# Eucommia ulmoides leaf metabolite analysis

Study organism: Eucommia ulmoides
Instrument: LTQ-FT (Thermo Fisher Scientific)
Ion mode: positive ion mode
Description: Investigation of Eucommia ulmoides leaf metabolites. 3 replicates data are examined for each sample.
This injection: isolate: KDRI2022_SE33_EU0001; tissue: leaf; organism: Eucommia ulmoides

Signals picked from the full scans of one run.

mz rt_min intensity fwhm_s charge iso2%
745.182 14.97 3.2e4 9 1 -
973.279 14.97 3.0e4 11 2 -
373.110 14.97 2.6e4 12 - -
745.206 14.97 2.1e4 11 - -
378.025 14.97 2.0e4 72 - -
800.200 14.97 2.0e4 9 - -
639.250 14.97 1.9e4 11 - -
1168.336 14.97 1.8e4 9 2 -
800.172 14.97 1.5e4 9 - -
565.156 14.97 1.4e4 7 - -
763.191 14.97 1.4e4 9 - -
211.060 14.97 1.4e4 8 - -
763.217 14.97 1.2e4 9 - -
605.156 15.00 6.6e4 10 2 -
410.097 15.00 2.7e4 12 - -
810.902 15.00 2.2e4 68 - -
746.208 15.00 2.0e4 9 - -
999.399 15.00 1.7e4 14 1 -
781.262 15.00 1.4e4 11 - -
674.288 15.00 1.2e4 24 - -
307.994 15.00 1.2e4 60 - -
583.662 15.03 2.3e4 12 - -
462.161 15.03 1.5e4 8 - -
235.181 15.06 5.7e4 6 - -
475.076 15.06 2.3e4 17 - -
695.238 15.06 1.8e4 8 - -
723.233 15.06 1.5e4 10 - -
718.277 15.06 1.4e4 9 - -
271.188 15.06 1.4e4 11 - -
811.921 15.06 1.3e4 31 - -
305.118 15.08 4.1e4 16 - -
300.159 15.08 3.1e4 9 1 -
711.203 15.08 1.9e4 9 - -
305.114 15.11 6.2e4 16 1 -
587.253 15.11 5.6e4 11 1 -
539.294 15.11 3.3e4 14 1 -
378.032 15.11 1.9e4 106 - -
306.124 15.13 4.3e4 16 - -
380.032 15.13 3.2e4 12 - -
679.243 15.13 1.7e4 24 - -
311.995 15.13 1.5e4 28 - -
270.155 15.13 1.4e4 6 - -
333.116 15.16 2.5e4 6 - -
394.171 15.16 1.4e4 9 - -
621.237 15.16 1.3e4 12 - -
424.181 15.18 1.3e4 10 - -
399.126 15.20 2.4e4 8 1 -
275.111 15.20 2.4e4 7 - -
429.137 15.20 1.9e4 7 - -
365.164 15.24 1.2e4 18 - -
399.126 15.27 4.3e4 8 1 -
559.163 15.27 2.3e4 22 1 -
554.208 15.27 1.9e4 28 1 -
289.126 15.27 1.7e4 11 - -
271.188 15.37 1.2e4 26 - -
275.110 15.42 5.0e4 10 1 -
527.231 15.42 3.2e4 10 - -
377.042 15.42 2.1e4 12 - -
270.155 15.42 2.0e4 12 - -
275.105 15.42 1.6e4 12 - -
883.210 15.45 3.4e4 12 1 12
509.284 15.45 2.8e4 12 - -
333.116 15.45 2.4e4 14 - -
328.160 15.45 2.2e4 14 - -
379.039 15.45 1.4e4 16 - -
607.266 15.45 1.2e4 74 - -
810.373 15.48 1.9e4 80 2 -
1123.680 15.51 5.1e4 68 1 27
395.095 15.51 3.7e4 15 - -
390.140 15.51 3.6e4 14 1 -
526.213 15.51 3.3e4 15 1 -
380.032 15.51 3.2e4 15 - -
531.169 15.51 3.0e4 13 1 -
355.103 15.51 2.1e4 15 - -
376.035 15.51 1.9e4 57 - -
1118.724 15.51 1.5e4 68 1 -
289.126 15.54 2.7e4 14 - -
349.093 15.54 1.8e4 9 - -
661.232 15.54 1.2e4 14 - -
399.126 15.59 6.0e4 15 - -
395.174 15.62 1.5e4 7 - -
496.203 15.65 1.7e4 16 - -
309.999 15.68 2.5e4 10 - -
554.208 15.71 5.5e4 9 1 -
559.164 15.71 4.8e4 12 1 -
775.264 15.71 4.3e4 14 - -
394.160 15.77 2.3e4 16 1 -
399.122 15.77 2.0e4 19 - -
775.249 15.77 1.2e4 14 - -
308.001 15.80 4.5e4 38 - -
399.116 15.80 3.6e4 17 1 -
867.215 15.80 2.6e4 13 1 -
235.179 15.80 2.2e4 53 - -
501.158 15.80 2.0e4 16 1 -
771.233 15.80 1.7e4 17 - -
522.165 15.80 1.4e4 9 - -
399.132 15.80 1.4e4 17 - -
753.282 15.80 1.2e4 14 - -
271.189 15.80 1.2e4 9 - -
610.260 15.83 1.9e4 86 - -
